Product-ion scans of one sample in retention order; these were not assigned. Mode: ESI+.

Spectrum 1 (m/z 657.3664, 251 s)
> (657.366, 100)

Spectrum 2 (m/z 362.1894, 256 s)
> (133.087, 17)
> (227.056, 30)
> (359.677, 26)
> (362.190, 100)

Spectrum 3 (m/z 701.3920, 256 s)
> (701.391, 100)

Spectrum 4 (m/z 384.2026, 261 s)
> (384.201, 100)

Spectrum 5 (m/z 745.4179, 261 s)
> (491.102, 6)
> (745.419, 100)

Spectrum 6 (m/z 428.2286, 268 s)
> (207.053, 8)
> (425.213, 8)
> (425.728, 8)
> (428.230, 100)

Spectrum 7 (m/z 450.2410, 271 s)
> (177.110, 12)
> (447.237, 7)
> (448.250, 6)
> (450.242, 100)

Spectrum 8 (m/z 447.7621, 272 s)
> (133.085, 71)
> (144.080, 100)
> (177.114, 85)
> (221.138, 57)
> (233.068, 78)
> (262.129, 60)
> (277.089, 57)
> (419.220, 76)
> (425.218, 66)

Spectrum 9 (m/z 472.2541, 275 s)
> (133.084, 8)
> (144.073, 4)
> (177.112, 4)
> (469.243, 7)
> (469.746, 9)
> (470.245, 5)
> (472.254, 100)

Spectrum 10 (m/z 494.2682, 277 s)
> (133.086, 6)
> (144.077, 5)
> (177.111, 5)
> (240.102, 5)
> (491.256, 17)
> (491.760, 4)
> (494.270, 100)

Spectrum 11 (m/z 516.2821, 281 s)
> (133.087, 5)
> (166.093, 4)
> (177.112, 6)
> (233.071, 3)
> (513.270, 7)
> (513.780, 4)
> (516.281, 100)

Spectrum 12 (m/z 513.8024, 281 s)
> (133.087, 100)
> (144.076, 27)
> (166.088, 47)
> (175.092, 26)
> (177.110, 50)
> (210.122, 25)
> (218.096, 28)
> (221.138, 28)

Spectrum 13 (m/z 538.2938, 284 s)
> (133.087, 6)
> (144.077, 3)
> (177.114, 7)
> (188.100, 3)
> (535.283, 3)
> (535.781, 4)
> (536.283, 4)
> (538.295, 100)

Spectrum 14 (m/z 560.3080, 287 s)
> (133.088, 5)
> (144.078, 5)
> (166.089, 3)
> (177.113, 6)
> (188.099, 4)
> (479.242, 4)
> (557.299, 4)
> (557.793, 3)
> (560.307, 100)

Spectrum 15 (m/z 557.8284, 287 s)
> (133.086, 81)
> (144.079, 71)
> (166.093, 70)
> (210.112, 100)

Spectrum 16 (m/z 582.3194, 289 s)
> (133.086, 5)
> (144.076, 6)
> (177.111, 5)
> (580.320, 4)
> (582.320, 100)

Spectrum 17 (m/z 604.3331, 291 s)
> (133.088, 6)
> (144.077, 4)
> (166.090, 7)
> (177.115, 4)
> (221.132, 3)
> (601.828, 6)
> (604.334, 100)

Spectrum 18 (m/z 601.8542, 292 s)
> (133.087, 97)
> (144.076, 100)
> (166.090, 38)
> (177.113, 63)

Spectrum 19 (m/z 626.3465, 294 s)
> (133.087, 5)
> (144.078, 7)
> (166.087, 4)
> (188.098, 4)
> (626.345, 100)

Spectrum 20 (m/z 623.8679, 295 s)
> (133.086, 80)
> (144.078, 45)
> (166.090, 100)
> (177.111, 60)
> (188.101, 44)

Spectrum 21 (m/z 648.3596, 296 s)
> (133.086, 5)
> (166.088, 8)
> (177.112, 3)
> (188.099, 3)
> (210.115, 2)
> (645.354, 2)
> (645.857, 2)
> (648.360, 100)

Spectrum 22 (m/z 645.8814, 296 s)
> (133.085, 100)
> (144.076, 40)
> (166.091, 32)
> (177.112, 38)
> (178.111, 25)

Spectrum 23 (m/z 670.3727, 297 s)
> (133.087, 8)
> (144.076, 7)
> (166.089, 8)
> (177.113, 5)
> (188.099, 6)
> (670.373, 100)

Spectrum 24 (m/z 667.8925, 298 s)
> (133.086, 61)
> (144.077, 100)
> (166.089, 49)
> (177.112, 71)
> (188.101, 86)
> (265.162, 37)

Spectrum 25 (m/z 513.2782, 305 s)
> (133.086, 36)
> (144.076, 39)
> (166.086, 28)
> (177.113, 26)
> (207.052, 12)
> (233.069, 16)
> (277.096, 11)
> (511.273, 33)
> (511.609, 52)
> (513.276, 100)

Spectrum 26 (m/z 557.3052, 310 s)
> (133.086, 21)
> (144.077, 34)
> (166.088, 16)
> (177.114, 20)
> (188.102, 13)
> (233.069, 9)
> (251.082, 9)
> (555.296, 28)
> (555.636, 33)
> (557.306, 100)

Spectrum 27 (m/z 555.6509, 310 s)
> (133.087, 100)
> (144.077, 86)
> (166.089, 75)
> (177.110, 95)
> (188.100, 66)
> (199.092, 32)
> (210.119, 44)
> (221.136, 55)
> (233.070, 49)
> (375.194, 40)

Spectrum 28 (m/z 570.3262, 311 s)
> (133.086, 100)
> (144.078, 74)
> (152.060, 23)
> (166.089, 97)
> (177.112, 52)
> (188.102, 44)
> (205.072, 24)
> (210.112, 37)
> (221.138, 22)
> (525.292, 27)

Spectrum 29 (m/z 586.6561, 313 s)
> (133.086, 26)
> (144.076, 13)
> (161.043, 6)
> (166.086, 12)
> (177.110, 21)
> (188.100, 12)
> (233.069, 6)
> (584.648, 28)
> (584.985, 20)
> (586.657, 100)

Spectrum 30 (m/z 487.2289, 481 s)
> (142.937, 4)
> (365.144, 9)
> (367.283, 5)
> (383.156, 10)
> (401.164, 7)
> (402.160, 5)
> (407.265, 6)
> (419.173, 21)
> (437.191, 12)
> (487.231, 100)

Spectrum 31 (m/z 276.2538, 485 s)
> (95.062, 13)
> (107.063, 8)
> (121.075, 9)
> (135.092, 7)
> (207.184, 34)
> (208.185, 10)
> (220.191, 20)
> (233.199, 18)
> (247.217, 7)
> (276.253, 100)

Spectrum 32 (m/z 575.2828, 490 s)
> (455.326, 9)
> (495.337, 4)
> (573.395, 85)
> (575.282, 100)

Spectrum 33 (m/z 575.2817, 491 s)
> (455.332, 6)
> (495.331, 4)
> (573.395, 35)
> (575.282, 100)

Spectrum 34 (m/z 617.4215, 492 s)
> (499.356, 25)
> (500.363, 8)
> (617.417, 100)

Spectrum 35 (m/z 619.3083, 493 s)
> (499.355, 7)
> (500.363, 3)
> (539.356, 2)
> (617.420, 10)
> (619.308, 100)

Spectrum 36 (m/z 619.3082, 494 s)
> (124.989, 2)
> (133.094, 2)
> (499.359, 9)
> (500.357, 3)
> (539.351, 3)
> (617.370, 2)
> (617.420, 7)
> (619.307, 100)

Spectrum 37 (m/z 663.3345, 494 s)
> (543.384, 6)
> (544.394, 1)
> (563.401, 2)
> (661.314, 1)
> (661.449, 5)
> (663.334, 100)

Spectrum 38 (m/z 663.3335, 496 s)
> (133.083, 3)
> (543.383, 10)
> (544.387, 2)
> (661.447, 5)
> (663.336, 100)

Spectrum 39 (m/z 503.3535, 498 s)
> (121.067, 5)
> (133.086, 12)
> (163.110, 5)
> (247.204, 10)
> (407.199, 5)
> (501.369, 5)
> (503.353, 100)

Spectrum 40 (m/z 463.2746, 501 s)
> (199.094, 9)
> (262.104, 6)
> (287.153, 9)
> (401.164, 7)
> (419.219, 7)
> (420.223, 7)
> (460.274, 8)
> (460.769, 11)
> (461.273, 7)
> (463.274, 100)

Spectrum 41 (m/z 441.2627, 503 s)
> (171.064, 13)
> (227.197, 40)
> (243.117, 23)
> (438.748, 20)
> (439.259, 16)
> (441.264, 100)

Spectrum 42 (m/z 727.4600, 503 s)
> (247.203, 1)
> (727.459, 100)

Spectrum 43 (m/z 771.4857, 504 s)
> (133.085, 1)
> (293.236, 1)
> (419.217, 1)
> (768.533, 1)
> (771.486, 100)

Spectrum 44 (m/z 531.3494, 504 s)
> (529.820, 4)
> (531.350, 100)

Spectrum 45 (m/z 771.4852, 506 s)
> (771.484, 100)

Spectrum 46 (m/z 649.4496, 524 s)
> (165.091, 2)
> (177.111, 2)
> (261.224, 2)
> (305.251, 2)
> (306.249, 2)
> (631.439, 2)
> (649.449, 100)

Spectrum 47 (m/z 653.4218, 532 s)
> (650.453, 5)
> (651.409, 10)
> (653.424, 100)

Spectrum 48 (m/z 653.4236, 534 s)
> (650.450, 5)
> (651.405, 19)
> (651.486, 5)
> (653.423, 100)

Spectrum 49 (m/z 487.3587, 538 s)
> (427.205, 5)
> (487.360, 100)

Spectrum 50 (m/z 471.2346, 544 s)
> (142.938, 22)
> (391.278, 7)
> (471.233, 100)

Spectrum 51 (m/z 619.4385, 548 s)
> (619.438, 100)
> (619.628, 1)

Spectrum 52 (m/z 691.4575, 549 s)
> (658.402, 5)
> (691.459, 100)

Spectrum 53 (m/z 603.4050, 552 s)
> (375.193, 3)
> (376.190, 3)
> (601.385, 2)
> (603.404, 100)

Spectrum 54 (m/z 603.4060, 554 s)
> (483.360, 8)
> (523.346, 7)
> (601.394, 5)
> (603.406, 100)

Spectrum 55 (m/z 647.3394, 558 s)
> (177.108, 2)
> (283.263, 3)
> (284.278, 2)
> (527.391, 6)
> (528.395, 3)
> (647.340, 100)

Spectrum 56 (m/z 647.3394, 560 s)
> (527.387, 6)
> (528.392, 1)
> (567.379, 2)
> (647.341, 100)

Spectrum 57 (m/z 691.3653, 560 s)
> (571.416, 5)
> (691.366, 100)

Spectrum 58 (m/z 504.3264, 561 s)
> (133.086, 5)
> (144.074, 6)
> (166.090, 5)
> (177.113, 11)
> (221.139, 4)
> (333.186, 7)
> (341.305, 4)
> (377.214, 4)
> (502.378, 6)
> (504.326, 100)

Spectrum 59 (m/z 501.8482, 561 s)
> (133.088, 64)
> (144.078, 95)
> (177.110, 100)
> (289.167, 35)
> (333.185, 45)
> (377.212, 40)
> (419.221, 30)

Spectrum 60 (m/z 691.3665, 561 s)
> (571.418, 4)
> (691.369, 100)

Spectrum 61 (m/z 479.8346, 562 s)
> (133.086, 100)
> (144.076, 85)
> (166.087, 89)
> (177.113, 77)
> (331.170, 48)
> (333.185, 51)
> (377.210, 86)
> (421.239, 55)
> (457.302, 87)
> (471.332, 48)

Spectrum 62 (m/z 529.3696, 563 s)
> (526.851, 9)
> (529.369, 100)

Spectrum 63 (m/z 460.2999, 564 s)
> (177.113, 6)
> (333.188, 6)
> (458.289, 6)
> (460.298, 100)

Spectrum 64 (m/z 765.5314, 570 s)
> (311.289, 2)
> (765.531, 100)

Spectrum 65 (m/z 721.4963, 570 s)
> (133.091, 6)
> (177.111, 4)
> (283.259, 9)
> (721.505, 100)

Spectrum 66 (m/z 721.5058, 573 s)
> (720.779, 2)
> (721.093, 2)
> (721.504, 100)

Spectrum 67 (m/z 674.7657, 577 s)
> (133.087, 100)
> (144.077, 30)
> (177.113, 67)
> (188.102, 25)
> (221.137, 24)

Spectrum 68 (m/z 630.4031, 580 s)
> (124.079, 27)
> (133.086, 74)
> (144.076, 73)
> (166.091, 49)
> (177.111, 100)
> (188.102, 23)
> (285.272, 19)
> (333.185, 34)
> (377.210, 18)
> (421.241, 17)

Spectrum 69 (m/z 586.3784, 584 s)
> (133.087, 95)
> (144.076, 44)
> (166.089, 100)
> (177.110, 90)
> (188.102, 36)
> (210.118, 22)
> (221.136, 30)
> (333.190, 23)
> (377.215, 32)
> (429.284, 26)

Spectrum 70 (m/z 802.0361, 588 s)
> (124.082, 20)
> (133.087, 100)
> (134.090, 27)
> (144.077, 53)
> (146.096, 22)
> (166.089, 46)
> (177.111, 62)
> (188.102, 39)
> (311.290, 20)
> (377.210, 22)

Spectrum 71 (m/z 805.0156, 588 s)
> (133.086, 13)
> (144.077, 11)
> (166.089, 19)
> (177.112, 10)
> (210.114, 8)
> (221.133, 5)
> (377.213, 7)
> (802.021, 6)
> (803.493, 5)
> (805.012, 100)

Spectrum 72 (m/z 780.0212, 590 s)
> (133.086, 100)
> (144.077, 53)
> (166.089, 35)
> (177.112, 83)
> (188.103, 42)
> (221.136, 32)
> (232.129, 25)
> (289.164, 21)
> (333.183, 35)
> (377.211, 23)

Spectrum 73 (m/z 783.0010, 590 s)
> (133.087, 13)
> (144.077, 5)
> (177.113, 6)
> (188.103, 5)
> (221.135, 4)
> (333.188, 7)
> (377.207, 7)
> (657.364, 4)
> (781.475, 7)
> (783.000, 100)

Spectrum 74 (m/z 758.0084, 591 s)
> (133.087, 100)
> (144.076, 77)
> (166.088, 38)
> (177.111, 92)
> (188.101, 25)
> (210.115, 28)
> (221.136, 46)
> (333.187, 25)
> (377.213, 45)
> (421.239, 25)

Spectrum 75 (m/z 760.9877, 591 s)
> (133.087, 7)
> (144.076, 4)
> (166.090, 7)
> (177.111, 8)
> (188.104, 3)
> (333.185, 3)
> (377.213, 4)
> (421.239, 3)
> (759.456, 3)
> (760.987, 100)

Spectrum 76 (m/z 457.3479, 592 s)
> (455.331, 11)
> (457.349, 100)

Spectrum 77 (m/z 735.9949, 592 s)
> (133.086, 87)
> (144.075, 59)
> (155.099, 28)
> (166.090, 78)
> (177.112, 100)
> (188.101, 43)
> (210.113, 28)
> (333.188, 25)
> (377.214, 32)
> (421.240, 28)

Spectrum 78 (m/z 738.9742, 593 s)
> (133.085, 10)
> (144.076, 5)
> (166.090, 8)
> (177.111, 6)
> (188.101, 7)
> (221.139, 5)
> (333.191, 5)
> (377.209, 5)
> (421.249, 4)
> (738.974, 100)

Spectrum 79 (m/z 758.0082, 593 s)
> (133.087, 100)
> (144.074, 48)
> (155.099, 23)
> (166.091, 69)
> (177.110, 82)
> (188.102, 49)
> (210.113, 25)
> (333.191, 24)
> (377.212, 56)
> (421.229, 23)

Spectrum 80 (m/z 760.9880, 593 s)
> (133.089, 16)
> (144.078, 10)
> (177.114, 10)
> (188.101, 13)
> (333.187, 7)
> (760.983, 100)

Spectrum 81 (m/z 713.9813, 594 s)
> (133.087, 100)
> (144.077, 43)
> (166.089, 51)
> (177.111, 77)
> (188.102, 64)
> (221.139, 30)
> (232.127, 22)
> (333.185, 24)
> (377.212, 47)
> (421.241, 23)

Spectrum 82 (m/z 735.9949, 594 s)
> (133.087, 65)
> (144.076, 100)
> (166.088, 57)
> (177.112, 57)
> (188.106, 41)
> (221.138, 39)
> (333.189, 28)
> (377.215, 75)
> (463.256, 21)
> (735.996, 27)

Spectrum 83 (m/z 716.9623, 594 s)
> (133.086, 6)
> (144.076, 6)
> (166.089, 5)
> (177.111, 9)
> (188.104, 3)
> (210.112, 3)
> (311.293, 4)
> (333.187, 3)
> (377.214, 4)
> (716.962, 100)

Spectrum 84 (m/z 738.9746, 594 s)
> (133.086, 11)
> (144.080, 6)
> (166.089, 9)
> (177.112, 9)
> (188.099, 8)
> (333.186, 5)
> (377.212, 4)
> (735.520, 6)
> (737.450, 6)
> (738.972, 100)

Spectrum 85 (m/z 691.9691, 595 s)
> (133.087, 100)
> (144.077, 85)
> (166.088, 70)
> (177.112, 71)
> (188.103, 27)
> (221.138, 40)
> (289.163, 30)
> (333.186, 23)
> (377.215, 45)
> (421.236, 24)

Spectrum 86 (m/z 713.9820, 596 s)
> (133.087, 100)
> (144.077, 91)
> (166.089, 67)
> (177.111, 89)
> (188.102, 54)
> (221.137, 52)
> (333.187, 43)
> (377.214, 53)
> (419.219, 38)
> (421.239, 58)

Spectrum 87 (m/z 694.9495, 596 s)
> (133.087, 4)
> (144.077, 6)
> (166.088, 6)
> (177.111, 6)
> (188.103, 3)
> (221.139, 3)
> (333.184, 4)
> (377.213, 3)
> (692.489, 2)
> (694.948, 100)

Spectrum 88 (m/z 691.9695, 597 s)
> (133.086, 100)
> (144.076, 90)
> (166.091, 40)
> (177.113, 62)
> (188.102, 34)
> (221.135, 39)
> (311.294, 26)
> (333.185, 44)
> (377.215, 55)
> (421.238, 33)

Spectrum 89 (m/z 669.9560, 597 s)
> (133.087, 100)
> (144.077, 72)
> (166.088, 57)
> (177.112, 87)
> (188.104, 41)
> (210.113, 32)
> (221.137, 48)
> (311.291, 36)
> (333.187, 48)
> (377.214, 41)

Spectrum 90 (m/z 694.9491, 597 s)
> (133.088, 5)
> (144.078, 8)
> (166.091, 3)
> (177.112, 7)
> (221.134, 3)
> (377.213, 5)
> (691.495, 4)
> (691.913, 3)
> (692.499, 6)
> (694.949, 100)

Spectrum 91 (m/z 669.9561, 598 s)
> (133.086, 100)
> (144.078, 62)
> (166.088, 56)
> (177.112, 91)
> (188.101, 45)
> (221.138, 41)
> (232.127, 25)
> (311.296, 29)
> (333.186, 40)
> (377.212, 35)

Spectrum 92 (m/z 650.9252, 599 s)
> (133.087, 8)
> (144.078, 6)
> (166.089, 5)
> (177.115, 4)
> (210.113, 3)
> (221.137, 5)
> (377.213, 3)
> (647.467, 4)
> (648.470, 5)
> (650.921, 100)

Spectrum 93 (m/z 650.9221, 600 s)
> (133.087, 6)
> (144.076, 4)
> (166.089, 3)
> (177.111, 4)
> (188.103, 3)
> (311.293, 2)
> (377.213, 3)
> (647.467, 3)
> (648.472, 3)
> (650.923, 100)

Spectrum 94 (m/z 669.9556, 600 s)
> (133.086, 42)
> (144.077, 32)
> (166.088, 34)
> (177.112, 27)
> (221.138, 24)
> (243.152, 18)
> (283.261, 100)
> (284.265, 24)
> (311.292, 15)
> (377.211, 18)

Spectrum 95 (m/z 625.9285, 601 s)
> (133.087, 100)
> (144.077, 51)
> (166.090, 50)
> (177.112, 69)
> (221.137, 27)
> (333.186, 43)
> (377.211, 49)
> (419.222, 17)
> (421.237, 21)
> (613.338, 23)

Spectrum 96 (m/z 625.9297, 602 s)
> (133.087, 100)
> (144.077, 70)
> (166.089, 49)
> (177.111, 91)
> (188.102, 26)
> (221.137, 23)
> (311.292, 20)
> (333.187, 30)
> (377.210, 42)
> (421.236, 29)

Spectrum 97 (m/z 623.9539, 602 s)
> (133.087, 92)
> (144.076, 77)
> (166.089, 48)
> (177.111, 100)
> (188.101, 23)
> (210.118, 23)
> (221.139, 33)
> (289.164, 22)
> (333.186, 33)
> (377.211, 39)

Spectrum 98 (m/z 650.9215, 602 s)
> (144.077, 6)
> (166.091, 6)
> (177.112, 9)
> (283.268, 7)
> (377.213, 7)
> (606.389, 5)
> (606.894, 8)
> (647.468, 55)
> (648.474, 76)
> (650.918, 100)

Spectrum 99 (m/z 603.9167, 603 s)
> (133.086, 100)
> (144.077, 60)
> (166.088, 50)
> (177.112, 88)
> (188.101, 20)
> (221.138, 19)
> (333.186, 37)
> (377.212, 35)
> (419.223, 23)
> (485.340, 20)

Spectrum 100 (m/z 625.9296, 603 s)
> (133.086, 34)
> (144.077, 27)
> (166.090, 14)
> (177.112, 27)
> (210.120, 11)
> (221.139, 13)
> (283.261, 100)
> (284.265, 17)
> (311.295, 12)
> (333.189, 12)

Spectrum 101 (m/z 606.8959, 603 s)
> (133.086, 5)
> (144.077, 5)
> (166.090, 4)
> (177.112, 4)
> (283.261, 5)
> (333.185, 3)
> (377.211, 4)
> (603.441, 6)
> (604.444, 9)
> (606.896, 100)

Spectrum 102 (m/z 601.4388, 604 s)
> (102.068, 14)
> (124.080, 15)
> (133.087, 56)
> (144.077, 37)
> (166.089, 35)
> (177.112, 100)
> (188.102, 20)
> (221.137, 28)
> (333.184, 30)
> (377.213, 33)

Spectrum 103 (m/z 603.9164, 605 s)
> (133.087, 100)
> (144.077, 50)
> (166.090, 32)
> (177.111, 67)
> (178.113, 23)
> (188.100, 23)
> (221.137, 19)
> (333.186, 35)
> (377.215, 36)
> (421.237, 20)

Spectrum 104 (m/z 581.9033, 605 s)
> (133.086, 68)
> (144.077, 53)
> (166.089, 38)
> (177.112, 70)
> (188.101, 24)
> (221.138, 25)
> (283.259, 100)
> (284.264, 27)
> (333.186, 25)
> (377.211, 37)

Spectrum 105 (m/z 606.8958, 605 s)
> (133.087, 13)
> (166.088, 6)
> (177.112, 13)
> (309.276, 8)
> (311.300, 5)
> (377.213, 5)
> (421.240, 4)
> (603.440, 53)
> (604.445, 94)
> (606.895, 100)

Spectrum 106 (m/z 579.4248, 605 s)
> (133.087, 100)
> (144.077, 53)
> (155.100, 16)
> (166.091, 29)
> (177.112, 48)
> (188.102, 16)
> (283.261, 52)
> (333.189, 20)
> (377.212, 23)
> (419.223, 14)

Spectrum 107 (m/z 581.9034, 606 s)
> (133.087, 81)
> (144.077, 66)
> (166.089, 50)
> (177.111, 76)
> (221.138, 35)
> (283.260, 100)
> (284.262, 24)
> (333.188, 32)
> (377.212, 46)
> (421.240, 23)

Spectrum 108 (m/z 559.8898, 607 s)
> (133.087, 87)
> (144.076, 70)
> (166.089, 60)
> (177.111, 100)
> (188.100, 48)
> (199.093, 25)
> (221.136, 29)
> (333.188, 63)
> (377.213, 34)
> (525.279, 22)

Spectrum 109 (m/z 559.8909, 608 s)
> (133.088, 95)
> (144.077, 70)
> (166.088, 45)
> (177.111, 100)
> (188.103, 38)
> (221.136, 44)
> (289.160, 34)
> (333.185, 69)
> (377.213, 56)
> (525.292, 26)

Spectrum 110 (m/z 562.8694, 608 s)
> (133.088, 5)
> (144.078, 4)
> (166.091, 4)
> (177.112, 5)
> (221.141, 4)
> (333.183, 6)
> (377.213, 4)
> (559.415, 21)
> (560.418, 63)
> (562.870, 100)

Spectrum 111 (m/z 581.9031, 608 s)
> (133.087, 60)
> (134.083, 31)
> (144.077, 39)
> (166.089, 30)
> (177.111, 83)
> (188.103, 33)
> (255.230, 32)
> (283.259, 100)
> (540.371, 32)
> (540.842, 29)

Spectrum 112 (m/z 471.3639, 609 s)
> (469.339, 4)
> (471.364, 100)

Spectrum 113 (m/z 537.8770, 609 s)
> (133.086, 100)
> (144.077, 64)
> (166.088, 40)
> (177.112, 57)
> (188.102, 24)
> (221.137, 33)
> (283.262, 24)
> (289.165, 26)
> (333.186, 35)
> (377.214, 48)

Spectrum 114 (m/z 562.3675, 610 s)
> (133.087, 9)
> (144.078, 7)
> (166.088, 7)
> (177.114, 12)
> (377.214, 6)
> (419.225, 6)
> (559.417, 77)
> (559.503, 7)
> (560.418, 82)
> (562.365, 100)

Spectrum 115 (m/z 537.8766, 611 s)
> (133.086, 100)
> (144.077, 71)
> (166.088, 35)
> (177.114, 100)
> (188.101, 28)
> (221.142, 27)
> (333.190, 35)
> (442.332, 24)
> (463.251, 28)
> (525.283, 26)

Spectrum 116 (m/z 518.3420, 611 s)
> (133.085, 8)
> (144.074, 10)
> (177.110, 8)
> (333.186, 6)
> (377.215, 4)
> (481.258, 4)
> (515.390, 100)
> (515.823, 4)
> (516.393, 87)
> (518.340, 96)

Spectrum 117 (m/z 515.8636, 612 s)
> (133.087, 71)
> (144.078, 40)
> (166.090, 48)
> (177.111, 100)
> (221.138, 46)
> (289.163, 33)
> (333.182, 29)
> (377.214, 41)
> (421.243, 32)
> (481.261, 30)

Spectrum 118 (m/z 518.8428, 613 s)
> (133.086, 11)
> (144.076, 13)
> (166.090, 15)
> (177.109, 20)
> (377.218, 12)
> (421.240, 15)
> (481.247, 11)
> (515.387, 19)
> (516.395, 81)
> (518.843, 100)

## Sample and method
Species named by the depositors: Homo sapiens
Acquired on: maXis
Health: asthma
Material: child mattress dust
Project: Mattress Dust
